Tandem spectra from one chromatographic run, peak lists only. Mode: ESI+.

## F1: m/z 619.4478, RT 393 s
<mzs>97.9711 350.8430 365.9397 393.2179 425.2194 426.8133 437.2202 437.2451 481.9048 619.4404</mzs>
<intensities>3 3 3 3 3 3 3 3 3 100</intensities>

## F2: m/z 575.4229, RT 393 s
<mzs>129.0582 156.9149 249.1983 313.0346 317.8774 334.1333 393.2064 394.2289 421.8158 519.6349</mzs>
<intensities>91 71 71 80 73 79 100 84 73 75</intensities>

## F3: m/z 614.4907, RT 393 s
<mzs>59.0311 131.0829 133.0866 134.0872 162.9072 177.1120 213.1403 250.1827 259.9533 309.2046</mzs>
<intensities>60 78 65 69 68 58 70 68 62 100</intensities>

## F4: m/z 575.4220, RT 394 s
<mzs>107.9691 155.9018 184.8873 292.2256 321.9317 393.2082 422.8053 451.0113 496.1820 572.3230</mzs>
<intensities>39 37 36 37 41 100 39 51 40 44</intensities>

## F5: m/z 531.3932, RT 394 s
<mzs>109.1033 142.0872 147.1250 202.1031 226.1586 252.9383 323.2007 382.2759 483.1374 531.3856</mzs>
<intensities>7 7 8 6 6 8 6 6 7 100</intensities>

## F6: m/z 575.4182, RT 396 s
<mzs>121.0665 158.0912 232.0842 335.1050 375.7045 393.2293 486.2043 571.3519 573.4061 575.4103</mzs>
<intensities>18 16 15 22 16 16 16 16 18 100</intensities>

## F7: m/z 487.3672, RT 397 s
<mzs>176.9398 278.0677 302.6982 305.1608 334.6645 361.9415 447.4343 450.7283 468.6970 487.3603</mzs>
<intensities>5 4 4 5 4 5 4 4 5 100</intensities>

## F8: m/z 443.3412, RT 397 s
<mzs>112.1196 129.0717 140.9225 159.9788 226.9465 261.1290 323.6625 354.2135 376.2412 443.3368</mzs>
<intensities>17 16 17 17 15 15 16 18 16 100</intensities>

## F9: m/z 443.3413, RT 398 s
<mzs>123.0831 125.8988 261.1388 294.9198 309.1977 314.3495 317.9627 326.1740 344.2609 443.3353</mzs>
<intensities>10 10 11 10 10 11 10 11 11 100</intensities>

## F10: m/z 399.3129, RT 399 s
<mzs>146.1130 186.1263 226.1678 285.1416 295.9598 337.3352 341.2174 349.9229 381.3196 385.2081</mzs>
<intensities>68 63 63 76 65 68 74 68 63 100</intensities>

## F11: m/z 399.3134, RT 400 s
<mzs>98.9764 160.1249 168.9833 196.0936 196.8496 200.1387 255.2036 284.1375 314.8260 321.2324</mzs>
<intensities>100 98 80 86 82 82 78 82 80 89</intensities>

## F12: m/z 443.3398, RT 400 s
<mzs>120.0897 129.0627 132.9764 184.8874 324.7986 325.6529 354.1686 383.1678 423.2477 440.4232</mzs>
<intensities>77 78 85 80 100 83 73 77 75 72</intensities>

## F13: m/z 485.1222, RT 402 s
<mzs>135.0036 158.9633 168.0737 321.1608 359.7863 364.7221 371.2123 383.1558 423.1778 485.1223</mzs>
<intensities>86 100 79 82 80 84 80 79 70 95</intensities>

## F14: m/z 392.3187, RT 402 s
<mzs>120.0765 121.0293 135.0152 142.1157 149.0263 159.1114 192.1393 262.1825 360.1677 389.3752</mzs>
<intensities>41 41 48 33 47 41 40 100 47 35</intensities>

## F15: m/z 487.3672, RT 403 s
<mzs>119.0840 166.8425 251.1530 287.1376 295.0732 331.0441 348.7990 383.1674 439.7839 482.2976</mzs>
<intensities>88 100 85 74 81 76 74 90 79 83</intensities>

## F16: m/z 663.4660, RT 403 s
<mzs>112.1237 216.9136 250.1824 327.0809 383.1400 439.2005 441.2186 495.2642 496.2701 551.3209</mzs>
<intensities>27 27 27 32 88 52 29 100 30 76</intensities>

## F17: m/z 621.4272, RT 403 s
<mzs>109.1012 125.0337 228.1022 277.2086 312.1475 316.8453 331.0260 341.2390 345.0364 352.9071</mzs>
<intensities>85 77 77 62 60 100 63 67 65 77</intensities>

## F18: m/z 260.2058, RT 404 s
<mzs>132.0785 133.0980 179.1333 186.8925 222.0589 228.1395 230.1528 244.1677 245.1741 246.1788</mzs>
<intensities>8 10 10 10 9 9 22 100 38 7</intensities>

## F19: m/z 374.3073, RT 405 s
<mzs>91.0568 125.0960 132.9878 197.0785 225.9970 253.0047 274.2079 302.0750 305.2832 374.3055</mzs>
<intensities>91 75 57 77 80 77 82 100 68 79</intensities>

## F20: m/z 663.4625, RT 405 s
<mzs>327.0758 383.1371 439.2026 439.2457 440.2122 495.2657 496.2755 551.3226 607.4417 659.4455</mzs>
<intensities>48 86 81 48 42 100 67 40 43 45</intensities>

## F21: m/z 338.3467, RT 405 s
<mzs>54.0444 107.0879 120.8870 160.0970 188.1271 195.0775 238.0927 238.1664 251.1877 320.1522</mzs>
<intensities>100 44 49 43 31 36 34 43 30 37</intensities>

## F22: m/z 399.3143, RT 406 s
<mzs>99.0259 117.0729 124.9070 147.1106 182.0944 233.0952 240.1364 256.1424 261.8082 320.1988</mzs>
<intensities>100 88 93 91 86 82 98 86 84 98</intensities>

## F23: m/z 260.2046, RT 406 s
<mzs>116.0608 164.8793 184.1113 217.1547 226.9227 228.1340 229.1467 230.1525 244.1681 245.1785</mzs>
<intensities>13 15 13 12 12 16 30 18 100 49</intensities>

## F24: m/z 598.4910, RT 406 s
<mzs>119.0864 121.0644 155.8870 198.9972 205.0537 242.9233 411.2187 527.3124 564.3902 595.3818</mzs>
<intensities>98 82 67 100 77 79 86 77 68 67</intensities>

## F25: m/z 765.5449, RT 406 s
<mzs>133.9536 212.9660 229.0051 267.0966 374.2928 413.2755 419.8275 436.3020 547.3433 650.2684</mzs>
<intensities>96 96 79 100 90 100 79 94 85 88</intensities>

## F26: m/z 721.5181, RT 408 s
<mzs>185.8928 287.0941 341.3315 358.7644 435.2676 592.9321 650.8625 678.3886 679.4153 685.4351</mzs>
<intensities>55 47 49 43 43 50 53 43 46 100</intensities>

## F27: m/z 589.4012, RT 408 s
<mzs>129.0944 246.1539 251.1880 296.9398 351.1638 398.6873 424.7519 474.8618 569.4467 580.3506</mzs>
<intensities>86 94 84 90 86 100 86 86 100 78</intensities>

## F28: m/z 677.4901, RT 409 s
<mzs>157.0820 185.8818 251.0428 319.9245 378.8903 481.2601 491.1234 536.1097 537.3409 677.4810</mzs>
<intensities>5 5 6 7 6 7 7 6 7 100</intensities>

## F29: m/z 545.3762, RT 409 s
<mzs>251.8823 318.8894 329.1893 349.1487 353.7379 378.2359 384.0525 404.0099 540.6353 545.3743</mzs>
<intensities>22 21 23 24 25 20 26 25 27 100</intensities>

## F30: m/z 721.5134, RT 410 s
<mzs>198.1754 220.9423 291.8923 411.2064 447.7122 539.2017 679.7209 685.4527 706.8439 721.5126</mzs>
<intensities>44 48 52 44 44 52 44 100 49 94</intensities>

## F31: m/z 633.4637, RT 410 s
<mzs>131.0646 418.3076 432.8622 437.2590 440.5399 451.1678 475.2605 568.6628 602.4048 633.4549</mzs>
<intensities>5 5 4 4 4 4 4 4 4 100</intensities>

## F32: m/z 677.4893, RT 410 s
<mzs>366.3699 371.7533 376.8475 420.7861 439.1958 495.2604 525.4946 552.3458 609.3712 677.4820</mzs>
<intensities>15 15 17 18 28 26 15 13 17 100</intensities>

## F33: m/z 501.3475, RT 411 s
<mzs>120.9636 121.0687 185.0199 212.8381 240.1394 250.1731 265.1614 278.1705 331.1638 455.3287</mzs>
<intensities>98 81 89 89 79 77 87 100 79 83</intensities>

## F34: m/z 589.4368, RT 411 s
<mzs>135.0014 165.0581 271.1476 385.1726 393.2114 498.9523 543.3485 546.3980 553.8623 589.4290</mzs>
<intensities>4 5 5 4 9 5 5 4 5 100</intensities>

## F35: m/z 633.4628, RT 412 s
<mzs>151.1499 233.1741 301.1384 364.2016 370.2122 393.8968 437.2126 443.8713 547.3615 573.0327</mzs>
<intensities>87 85 87 98 87 73 81 81 100 77</intensities>

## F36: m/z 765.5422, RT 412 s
<mzs>226.9525 256.2505 344.8776 369.2364 374.3134 404.9063 477.2540 485.2001 509.4139 686.4100</mzs>
<intensities>70 78 80 77 78 78 70 100 70 75</intensities>

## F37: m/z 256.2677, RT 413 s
<mzs>103.0992 107.0858 109.1137 111.8415 123.0763 135.1193 156.0833 157.1917 166.9531 254.1882</mzs>
<intensities>64 100 66 69 65 66 91 64 69 72</intensities>

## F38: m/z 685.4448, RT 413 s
<mzs>116.1081 227.2134 249.1510 288.7621 360.3339 439.2082 441.8734 463.2663 476.9193 624.5125</mzs>
<intensities>100 82 82 82 73 80 73 85 73 80</intensities>

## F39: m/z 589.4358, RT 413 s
<mzs>47.9526 117.0879 188.1107 223.1784 333.2786 363.2792 373.1475 521.7691 545.3683 587.6740</mzs>
<intensities>90 98 88 77 92 77 88 96 100 83</intensities>

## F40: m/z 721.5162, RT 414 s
<mzs>226.9494 314.8363 345.1733 351.9508 412.8828 413.2873 469.3951 633.4471 685.4362 721.5079</mzs>
<intensities>14 18 14 16 17 15 15 15 62 100</intensities>

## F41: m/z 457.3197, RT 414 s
<mzs>146.1176 158.0988 233.0616 257.1497 269.2148 316.7852 324.2785 343.1499 397.2495 457.3145</mzs>
<intensities>17 16 22 16 18 18 18 16 20 100</intensities>

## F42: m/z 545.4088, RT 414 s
<mzs>180.1017 216.1963 235.2301 244.1159 280.0726 316.2719 319.1490 322.1998 349.1784 390.0551</mzs>
<intensities>62 70 62 68 68 71 75 60 100 57</intensities>

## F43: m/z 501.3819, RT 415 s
<mzs>89.8700 121.1040 153.8930 294.8240 381.1173 399.9955 408.0202 458.5068 495.8676 501.3756</mzs>
<intensities>10 15 10 10 10 10 10 10 11 100</intensities>

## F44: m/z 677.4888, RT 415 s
<mzs>101.0703 136.0023 268.2525 295.1316 379.2314 409.8031 439.1979 495.2791 561.3821 677.4807</mzs>
<intensities>14 12 12 10 10 10 21 17 12 100</intensities>

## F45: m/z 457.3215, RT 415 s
<mzs>187.1131 227.0695 250.1103 253.1505 255.0541 277.1757 286.2112 291.0871 340.2401 436.2437</mzs>
<intensities>74 68 77 89 100 68 91 72 68 84</intensities>

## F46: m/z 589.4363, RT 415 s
<mzs>130.0799 155.0631 250.1795 267.9332 310.8867 335.1927 348.2382 361.2641 390.1337 402.3115</mzs>
<intensities>71 88 73 80 80 88 69 73 100 73</intensities>

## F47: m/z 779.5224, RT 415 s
<mzs>163.1460 273.0953 365.0265 380.8804 381.8948 389.9961 420.1986 613.0765 677.4347 687.5893</mzs>
<intensities>100 84 80 78 90 90 84 84 94 80</intensities>

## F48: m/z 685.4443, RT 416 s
<mzs>123.9413 142.0565 347.8670 353.2682 354.2623 355.2594 393.2337 518.4334 584.8950 605.3690</mzs>
<intensities>64 64 60 100 99 58 56 64 74 68</intensities>

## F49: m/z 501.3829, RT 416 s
<mzs>161.7965 296.3193 303.1867 311.1851 313.2459 341.2444 398.4010 453.3266 499.0504 501.3772</mzs>
<intensities>8 8 8 10 9 9 8 8 10 100</intensities>

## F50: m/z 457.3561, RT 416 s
<mzs>109.1013 114.9571 135.0107 163.0698 199.0000 247.8335 262.1432 292.7908 328.8500 457.3499</mzs>
<intensities>14 11 12 12 12 13 12 14 14 100</intensities>

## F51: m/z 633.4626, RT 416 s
<mzs>103.0791 184.0737 296.8746 311.2905 329.2436 367.1476 416.0679 437.7083 444.7652 631.0455</mzs>
<intensities>92 94 100 96 94 98 90 92 94 94</intensities>

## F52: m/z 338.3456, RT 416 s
<mzs>64.0880 152.0978 183.8443 195.0882 196.1131 224.1294 225.1322 226.1408 233.1681 336.2596</mzs>
<intensities>26 26 27 25 32 100 72 29 25 38</intensities>

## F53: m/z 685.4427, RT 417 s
<mzs>123.1228 133.0820 158.9685 184.8982 313.1896 331.2184 369.8067 415.1794 683.4219 683.4603</mzs>
<intensities>59 65 64 64 70 59 61 68 69 100</intensities>

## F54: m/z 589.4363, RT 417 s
<mzs>117.0880 137.1350 171.0959 173.8298 410.1942 420.0682 429.3913 447.2704 550.4861 589.4285</mzs>
<intensities>8 7 7 8 7 9 8 10 10 100</intensities>

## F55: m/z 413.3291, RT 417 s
<mzs>91.0360 110.1140 129.9892 141.1282 163.1131 197.7918 224.1490 227.1476 269.3392 303.1487</mzs>
<intensities>65 76 79 100 63 81 86 75 86 68</intensities>

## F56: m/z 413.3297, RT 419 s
<mzs>152.8899 153.0228 214.9166 301.1388 321.3040 327.0805 357.2996 366.4084 369.3133 413.3249</mzs>
<intensities>18 13 12 17 12 12 17 13 12 100</intensities>

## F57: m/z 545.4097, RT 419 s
<mzs>137.0954 156.1357 232.0058 255.0861 256.0916 274.9141 288.0696 338.0193 417.8035 545.4016</mzs>
<intensities>6 5 5 5 5 5 5 5 6 100</intensities>

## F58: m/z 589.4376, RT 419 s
<mzs>177.1678 199.1181 273.2502 309.1873 327.0985 344.8041 483.2080 485.3454 501.1738 587.4256</mzs>
<intensities>69 69 91 87 95 73 84 100 80 69</intensities>

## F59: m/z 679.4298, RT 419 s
<mzs>179.0616 328.0770 331.2185 385.1458 432.7758 495.2563 551.3331 607.3930 608.3920 677.4599</mzs>
<intensities>56 55 63 59 55 100 73 87 68 83</intensities>

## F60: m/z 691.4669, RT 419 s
<mzs>330.2376 346.2432 368.1286 395.7639 413.2775 445.3071 463.2027 687.4614 688.4399 691.4645</mzs>
<intensities>26 26 25 24 25 28 25 26 34 100</intensities>

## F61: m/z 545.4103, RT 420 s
<mzs>119.0856 120.0908 132.9879 133.0649 134.9668 156.1058 171.1193 174.9126 300.9384 369.2252</mzs>
<intensities>100 62 37 60 35 46 37 37 49 40</intensities>

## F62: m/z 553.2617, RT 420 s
<mzs>168.9341 276.1859 301.2077 311.0799 403.1944 411.2227 433.8735 545.3848 550.5982 553.2538</mzs>
<intensities>15 13 16 14 20 14 14 14 14 100</intensities>

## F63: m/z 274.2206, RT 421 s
<mzs>174.0918 217.1455 238.2803 243.1626 244.1670 245.1715 249.1375 258.1841 259.1895 274.2177</mzs>
<intensities>10 13 6 12 27 10 7 66 35 100</intensities>

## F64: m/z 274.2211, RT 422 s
<mzs>147.1034 202.1221 214.1232 230.1539 242.1593 243.1622 244.1708 249.1358 258.1873 259.1902</mzs>
<intensities>3 4 4 9 8 5 21 7 100 31</intensities>

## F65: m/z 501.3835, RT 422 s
<mzs>123.1162 152.1131 179.0136 184.8928 222.1273 252.8783 305.1131 383.8537 395.2926 441.2631</mzs>
<intensities>67 76 70 100 66 77 80 69 63 56</intensities>

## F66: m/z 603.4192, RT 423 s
<mzs>115.0873 139.0457 151.0790 179.2053 286.8614 383.8030 398.2501 431.3110 515.3248 531.6860</mzs>
<intensities>87 98 93 100 89 93 89 91 96 100</intensities>

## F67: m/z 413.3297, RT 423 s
<mzs>66.0708 134.1034 153.0622 185.8955 275.2507 300.1931 339.1911 376.8092 383.2964 413.3259</mzs>
<intensities>9 9 11 10 9 8 10 10 10 100</intensities>

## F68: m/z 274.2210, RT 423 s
<mzs>139.9908 158.0915 172.1205 187.9063 217.0605 242.1485 244.1626 257.8622 258.1870 259.1980</mzs>
<intensities>46 44 59 53 47 55 63 51 100 86</intensities>

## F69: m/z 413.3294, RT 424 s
<mzs>135.1102 178.9790 191.1752 201.1678 216.1788 241.1894 257.1500 271.8044 305.8855 413.3253</mzs>
<intensities>17 16 17 17 16 18 17 15 19 100</intensities>

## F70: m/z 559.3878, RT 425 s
<mzs>174.0398 184.8929 195.0361 278.1907 301.0558 313.1087 316.1624 519.3358 557.2968 559.3810</mzs>
<intensities>13 12 12 11 13 16 11 14 12 100</intensities>

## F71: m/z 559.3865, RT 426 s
<mzs>184.8871 209.1635 276.1955 282.0242 282.1712 301.1382 308.2950 321.1642 506.5338 559.3813</mzs>
<intensities>28 19 24 24 19 23 20 23 19 100</intensities>

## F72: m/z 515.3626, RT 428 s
<mzs>157.1042 184.8816 203.1340 229.1463 279.1902 387.2530 413.4002 478.9376 513.3063 515.3602</mzs>
<intensities>13 12 12 13 13 12 12 15 19 100</intensities>

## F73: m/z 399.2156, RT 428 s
<mzs>137.0835 148.9701 151.1399 156.1428 163.1458 189.1000 276.1324 281.2491 352.3426 365.1095</mzs>
<intensities>45 43 50 100 46 39 42 50 41 40</intensities>

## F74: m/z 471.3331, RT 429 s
<mzs>107.0817 117.0900 137.0137 151.1498 211.0648 236.8230 267.0801 325.1356 469.7788 471.3292</mzs>
<intensities>22 28 34 29 31 25 23 24 26 100</intensities>

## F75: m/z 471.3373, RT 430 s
<mzs>133.0636 136.1113 181.0885 214.0273 263.7696 297.1488 323.1685 326.2061 355.1392 428.0146</mzs>
<intensities>75 79 100 77 80 96 91 79 75 75</intensities>

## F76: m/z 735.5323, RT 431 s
<mzs>117.1015 133.0636 158.1915 195.0387 318.0937 352.8139 400.8198 482.7438 532.7188 612.8841</mzs>
<intensities>98 86 73 77 100 71 73 79 86 71</intensities>

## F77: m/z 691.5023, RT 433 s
<mzs>124.9960 139.0787 218.9560 284.9131 301.1525 305.1758 433.9607 670.2229 689.3705 691.4973</mzs>
<intensities>20 19 19 19 23 22 25 20 22 100</intensities>

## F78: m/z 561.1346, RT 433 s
<mzs>250.1513 268.1777 286.9998 367.1935 449.2341 559.1278 559.2766 559.3782 559.4131 561.1426</mzs>
<intensities>32 28 28 27 30 100 58 35 30 27</intensities>

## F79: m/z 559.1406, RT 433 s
<mzs>132.9650 230.8975 235.8350 240.1828 265.0255 266.9959 301.2112 391.2827 396.2034 440.3231</mzs>
<intensities>92 94 81 100 83 89 85 83 83 91</intensities>

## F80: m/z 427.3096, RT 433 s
<mzs>165.0864 188.1437 265.2135 284.1544 311.2941 371.2703 380.4262 398.2899 425.2935 427.3088</mzs>
<intensities>27 26 17 24 28 18 17 19 17 100</intensities>

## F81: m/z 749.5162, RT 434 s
<mzs>94.0708 123.1162 148.9848 221.1318 301.1456 510.6819 695.3436 732.3905 745.9559 749.5059</mzs>
<intensities>18 17 22 20 20 19 18 22 27 100</intensities>

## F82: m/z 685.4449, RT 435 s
<mzs>129.9959 187.9007 221.1879 239.0827 389.2684 398.1864 496.2576 615.3651 621.4279 683.4769</mzs>
<intensities>58 63 54 60 68 57 100 60 58 66</intensities>

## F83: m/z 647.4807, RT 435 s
<mzs>176.1359 297.2347 340.7762 366.8158 375.2266 472.9724 485.3712 535.3129 606.4319 645.4264</mzs>
<intensities>85 100 85 75 68 95 70 78 72 70</intensities>

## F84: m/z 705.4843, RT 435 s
<mzs>251.0617 251.1385 339.3155 383.1521 421.3621 494.2600 551.0043 607.4101 620.3914 705.4740</mzs>
<intensities>18 15 16 18 15 17 15 18 16 100</intensities>

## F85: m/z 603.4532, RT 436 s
<mzs>172.9883 274.1388 275.1448 352.1450 391.2862 487.1441 518.3814 526.8414 592.6456 600.5939</mzs>
<intensities>75 72 77 72 80 82 82 67 100 70</intensities>

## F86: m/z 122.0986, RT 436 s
<mzs>52.0140 106.0667 107.0737 122.0956</mzs>
<intensities>43 100 87 61</intensities>

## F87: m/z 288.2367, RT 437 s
<mzs>123.9678 160.0849 184.1168 245.1831 257.1721 258.1853 259.2009 272.2021 273.2055 275.2352</mzs>
<intensities>10 11 11 14 15 45 14 100 45 11</intensities>

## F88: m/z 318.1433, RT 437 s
<mzs>102.0732 105.0729 114.0139 141.0239 142.0270 143.0193 143.0759 161.0966 178.1262 226.2095</mzs>
<intensities>24 23 74 100 41 54 22 44 26 25</intensities>

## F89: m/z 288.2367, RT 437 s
<mzs>171.1061 217.1465 231.1603 245.1780 257.1792 258.1864 263.1574 272.2016 273.2085 274.2104</mzs>
<intensities>5 6 10 9 6 33 8 100 47 6</intensities>

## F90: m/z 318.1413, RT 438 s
<mzs>114.0113 131.1078 133.0992 141.0205 143.0184 148.1116 154.1350 157.1069 160.1122 161.0991</mzs>
<intensities>50 21 24 100 46 18 20 17 17 23</intensities>

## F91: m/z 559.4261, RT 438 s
<mzs>144.0870 148.0922 301.2139 303.2142 312.1125 409.6780 473.3506 491.3791 519.3019 557.4391</mzs>
<intensities>49 48 100 52 56 56 64 50 73 51</intensities>

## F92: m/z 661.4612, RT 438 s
<mzs>163.1282 174.0711 226.1047 294.2397 309.1554 383.1309 439.1946 495.2647 551.3336 661.4542</mzs>
<intensities>19 20 18 18 18 24 21 100 25 58</intensities>

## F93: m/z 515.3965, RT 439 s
<mzs>123.1161 151.1524 159.1291 230.2929 233.1468 257.2488 337.7336 362.1953 449.2422 515.3943</mzs>
<intensities>11 12 11 11 11 28 11 11 11 100</intensities>

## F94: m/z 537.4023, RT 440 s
<mzs>236.1008 271.0959 274.1653 329.2435 360.1528 368.1025 445.2982 468.2447 496.2960 497.2970</mzs>
<intensities>22 22 22 22 23 20 20 20 100 25</intensities>

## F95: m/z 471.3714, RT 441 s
<mzs>111.0747 163.2021 174.0322 250.0668 306.1292 306.2127 307.1271 362.1850 363.1881 471.3658</mzs>
<intensities>17 17 35 62 58 19 22 49 24 100</intensities>

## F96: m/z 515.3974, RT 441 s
<mzs>149.1381 153.9770 158.9660 178.1174 227.0606 250.0829 291.8245 362.1870 418.2433 443.3435</mzs>
<intensities>25 27 24 27 24 25 27 100 65 25</intensities>

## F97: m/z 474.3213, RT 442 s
<mzs>120.9353 250.0638 251.0690 282.8341 306.1302 362.1889 363.1889 373.2057 429.3544 471.3653</mzs>
<intensities>20 48 22 20 100 68 30 23 20 24</intensities>

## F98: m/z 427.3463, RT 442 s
<mzs>97.8746 119.9851 143.9153 148.1021 166.9868 171.1064 209.1179 318.1722 422.0001 424.3297</mzs>
<intensities>86 75 81 100 81 83 75 81 86 81</intensities>

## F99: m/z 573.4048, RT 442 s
<mzs>131.0875 180.8183 185.1176 243.9544 244.1379 397.2303 460.5337 516.3242 525.6140 573.4125</mzs>
<intensities>17 17 24 22 22 18 17 17 18 100</intensities>

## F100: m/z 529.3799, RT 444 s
<mzs>119.0863 158.9660 161.0657 189.8921 195.1110 282.8875 304.1682 347.1992 476.2375 526.3394</mzs>
<intensities>89 71 79 100 75 73 75 77 75 84</intensities>

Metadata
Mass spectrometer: maXis
Preparation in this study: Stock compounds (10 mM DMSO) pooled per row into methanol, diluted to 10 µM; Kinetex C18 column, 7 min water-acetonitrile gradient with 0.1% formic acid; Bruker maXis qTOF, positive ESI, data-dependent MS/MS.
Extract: methanol
Run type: standard
Dose: 10 µM
Project: NIH Pharmacologically Active Library
